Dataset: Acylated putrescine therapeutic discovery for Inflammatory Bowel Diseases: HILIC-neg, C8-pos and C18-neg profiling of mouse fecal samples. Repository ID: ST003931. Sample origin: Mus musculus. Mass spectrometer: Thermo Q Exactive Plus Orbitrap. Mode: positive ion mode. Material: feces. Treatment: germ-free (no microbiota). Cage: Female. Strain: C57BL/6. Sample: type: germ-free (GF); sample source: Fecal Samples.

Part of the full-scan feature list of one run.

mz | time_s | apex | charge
610.541 | 543 | 7.0e7 | 1
615.495 | 543 | 4.0e7 | 1
313.273 | 543 | 2.8e6 | 1
337.273 | 543 | 1.9e6 | 1
631.470 | 543 | 1.8e6 | 1
624.556 | 543 | 1.8e6 | 1
593.456 | 547 | 6.6e6 | 1
615.439 | 547 | 2.8e6 | 1
548.504 | 548 | 4.0e6 | 1
702.543 | 548 | 3.8e6 | 1
744.590 | 548 | 2.6e6 | 1
746.605 | 548 | 2.3e6 | 1
812.616 | 548 | 5.3e6 | 1
762.600 | 548 | 2.8e6 | 1
840.653 | 549 | 2.6e6 | 1
818.671 | 549 | 4.3e6 | 1
601.518 | 550 | 2.6e6 | 1
641.511 | 550 | 2.9e7 | 1
339.289 | 550 | 1.6e6 | -
619.529 | 550 | 1.5e6 | 1
636.556 | 551 | 7.4e7 | 1
663.453 | 551 | 7.2e7 | 1
680.480 | 551 | 3.6e7 | 1
551.503 | 551 | 4.9e6 | 1
721.506 | 551 | 4.8e6 | 1
337.273 | 551 | 1.4e6 | -
790.559 | 551 | 1.4e6 | -
694.495 | 551 | 2.3e6 | 1
685.435 | 551 | 4.3e6 | 1
844.687 | 552 | 2.9e6 | 1
586.541 | 553 | 8.0e6 | 1
591.496 | 553 | 5.1e6 | 1
866.669 | 553 | 1.9e6 | 1
693.564 | 555 | 1.6e6 | 1
728.559 | 555 | 1.4e6 | 1
788.616 | 557 | 1.1e7 | 1
752.559 | 557 | 2.7e6 | 1
746.570 | 557 | 2.1e6 | 1
810.598 | 557 | 1.5e6 | 1
617.511 | 560 | 1.7e7 | 1
577.518 | 560 | 2.5e6 | 1
612.556 | 561 | 2.9e7 | 1
832.687 | 562 | 2.5e6 | 1
580.546 | 562 | 2.4e6 | 1
854.669 | 562 | 1.6e6 | 1
603.534 | 568 | 1.6e6 | 1
339.289 | 568 | 1.4e6 | 1
638.572 | 568 | 2.8e7 | 1
643.527 | 568 | 2.1e7 | 1
684.203 | 572 | 2.9e6 | 1
868.685 | 574 | 4.0e6 | 1
846.703 | 574 | 4.2e6 | 1
669.543 | 574 | 2.1e6 | 1
664.587 | 575 | 2.5e6 | 1
579.534 | 576 | 8.5e6 | 1
619.527 | 577 | 1.3e7 | 1
614.572 | 578 | 1.2e7 | 1
645.543 | 586 | 4.3e6 | 1
640.588 | 586 | 4.3e6 | 1
680.583 | 587 | 2.0e6 | 1
753.582 | 591 | 2.4e6 | 1
622.613 | 594 | 1.9e6 | 1
668.655 | 595 | 1.7e6 | 1
647.459 | 599 | 1.6e7 | 1
607.565 | 600 | 4.0e6 | 1
648.562 | 600 | 3.0e6 | -
647.558 | 601 | 6.9e6 | -
642.603 | 602 | 5.8e6 | 1
540.469 | 602 | 1.8e6 | 1
682.598 | 604 | 1.4e6 | 1
758.222 | 606 | 1.8e6 | 1
536.438 | 614 | 2.8e6 | 1
837.658 | 614 | 4.3e6 | 1
832.703 | 614 | 3.9e6 | 1
567.456 | 614 | 1.9e6 | 1
543.491 | 618 | 1.4e6 | 1
650.644 | 618 | 8.1e6 | 1
672.626 | 618 | 2.6e6 | 1
542.485 | 618 | 1.6e6 | -
744.592 | 620 | 1.4e6 | 1
912.765 | 621 | 1.6e6 | 1
917.720 | 621 | 1.4e6 | 1
893.720 | 628 | 1.7e6 | 1
888.765 | 628 | 2.0e6 | 1
562.535 | 628 | 1.0e7 | 1
545.508 | 628 | 2.7e6 | 1
819.626 | 629 | 3.5e6 | 1
814.671 | 629 | 6.4e6 | 1
664.660 | 630 | 1.5e6 | 1
678.676 | 642 | 1.8e6 | 1
812.655 | 646 | 4.9e6 | 1
817.610 | 646 | 3.2e6 | 1
688.639 | 652 | 1.4e6 | 1
408.308 | 656 | 2.0e6 | -
740.676 | 658 | 1.8e6 | 1
841.608 | 660 | 2.0e6 | 1
836.654 | 660 | 1.9e6 | 1
812.655 | 661 | 3.6e7 | 1
817.610 | 661 | 1.2e7 | 1
795.628 | 661 | 6.8e6 | 1
826.670 | 661 | 1.4e6 | 1
892.738 | 662 | 6.1e6 | 1
897.694 | 662 | 2.8e6 | 1
873.694 | 671 | 1.5e6 | 1
868.739 | 671 | 2.4e6 | 1
236.071 | 672 | 9.4e6 | -
818.723 | 673 | 1.4e6 | 1
899.709 | 675 | 1.6e7 | 1
915.683 | 675 | 1.6e6 | 1
894.754 | 675 | 5.4e7 | 1
768.707 | 678 | 1.6e6 | -
844.739 | 678 | 4.2e6 | 1
849.694 | 679 | 2.0e6 | 1
706.649 | 682 | 2.0e6 | 1
870.754 | 683 | 3.4e7 | 1
875.709 | 683 | 1.3e7 | 1
766.649 | 685 | 2.6e6 | 1
825.694 | 686 | 2.1e6 | 1
820.738 | 686 | 6.5e6 | 1
858.754 | 687 | 1.6e6 | 1
903.730 | 687 | 5.4e6 | -
917.697 | 687 | 2.0e6 | -
910.784 | 688 | 2.8e6 | -
896.769 | 688 | 2.2e8 | 1
901.724 | 689 | 2.4e7 | 1
911.787 | 689 | 2.0e6 | 1
846.754 | 691 | 1.9e7 | 1
852.712 | 692 | 2.4e6 | 1
851.709 | 692 | 4.6e6 | -
682.649 | 693 | 4.2e6 | 1
884.770 | 693 | 1.4e6 | 1
796.738 | 694 | 4.4e6 | 1
877.724 | 696 | 2.3e7 | 1
886.783 | 696 | 3.1e6 | 1
872.769 | 696 | 2.2e8 | 1
880.715 | 697 | 3.7e6 | 1
893.698 | 697 | 1.6e6 | -
708.665 | 698 | 2.2e6 | 1
842.701 | 698 | 1.8e6 | 1
825.674 | 698 | 1.6e6 | 1
822.754 | 699 | 8.0e6 | 1
860.769 | 700 | 1.4e6 | 1
903.740 | 701 | 1.7e7 | 1
898.785 | 701 | 1.7e8 | 1
912.800 | 701 | 2.5e6 | 1
848.770 | 704 | 6.8e7 | 1
853.725 | 705 | 1.1e7 | 1
886.785 | 705 | 2.3e6 | -
924.800 | 706 | 2.2e6 | -
887.789 | 706 | 1.4e6 | -
925.804 | 707 | 1.4e6 | 1
666.618 | 708 | 4.3e6 | 1
369.351 | 708 | 2.6e6 | 1
874.786 | 709 | 1.3e8 | 1
888.800 | 709 | 2.3e6 | 1
879.740 | 711 | 1.9e7 | 1
697.589 | 713 | 2.1e6 | 1
829.725 | 713 | 2.3e6 | 1
692.634 | 713 | 8.1e6 | 1
395.367 | 713 | 2.7e6 | 1
824.770 | 714 | 1.4e7 | 1
900.801 | 716 | 1.2e8 | 1
905.756 | 716 | 1.6e7 | 1
914.815 | 716 | 2.2e6 | 1
410.386 | 716 | 1.8e6 | 1
706.649 | 717 | 5.1e6 | 1
409.383 | 717 | 4.9e6 | -
850.786 | 720 | 3.1e7 | 1
680.634 | 720 | 9.2e6 | 1
383.367 | 720 | 5.2e6 | 1
888.801 | 720 | 1.8e6 | 1
926.816 | 720 | 7.2e6 | 1
855.740 | 720 | 6.2e6 | 1
685.589 | 720 | 2.6e6 | 1
931.772 | 720 | 1.7e6 | 1
876.801 | 724 | 6.3e7 | 1
890.816 | 724 | 1.4e6 | 1
881.756 | 724 | 1.3e7 | 1
369.351 | 726 | 1.7e6 | 1
725.620 | 728 | 1.6e6 | 1
720.665 | 729 | 3.9e6 | 1
423.398 | 729 | 3.6e6 | 1
902.817 | 730 | 5.4e7 | 1
694.649 | 730 | 2.5e7 | 1
397.383 | 730 | 1.5e7 | 1
907.772 | 730 | 1.1e7 | 1
699.604 | 731 | 6.3e6 | 1
682.649 | 731 | 2.2e6 | 1
852.802 | 734 | 5.9e6 | 1
857.757 | 734 | 1.6e6 | 1
928.833 | 735 | 6.4e6 | 1
933.788 | 735 | 2.5e6 | 1
383.367 | 738 | 2.0e6 | -
831.722 | 738 | 2.4e6 | 1
878.818 | 739 | 1.0e7 | 1
883.773 | 739 | 3.6e6 | 1
696.665 | 743 | 4.7e6 | 1
701.621 | 743 | 3.1e6 | 1
904.833 | 744 | 1.2e7 | 1
909.788 | 746 | 4.2e6 | 1
423.399 | 747 | 2.1e6 | 1
397.383 | 750 | 5.2e6 | 1
930.849 | 751 | 3.3e6 | 1
935.804 | 751 | 1.5e6 | -
906.849 | 761 | 1.6e6 | -
408.308 | 797 | 2.0e6 | -
288.289 | 806 | 2.3e6 | -
236.072 | 809 | 1.2e7 | 1
242.211 | 809 | 6.8e6 | -
256.263 | 809 | 3.8e6 | -
990.937 | 813 | 1.6e6 | 1
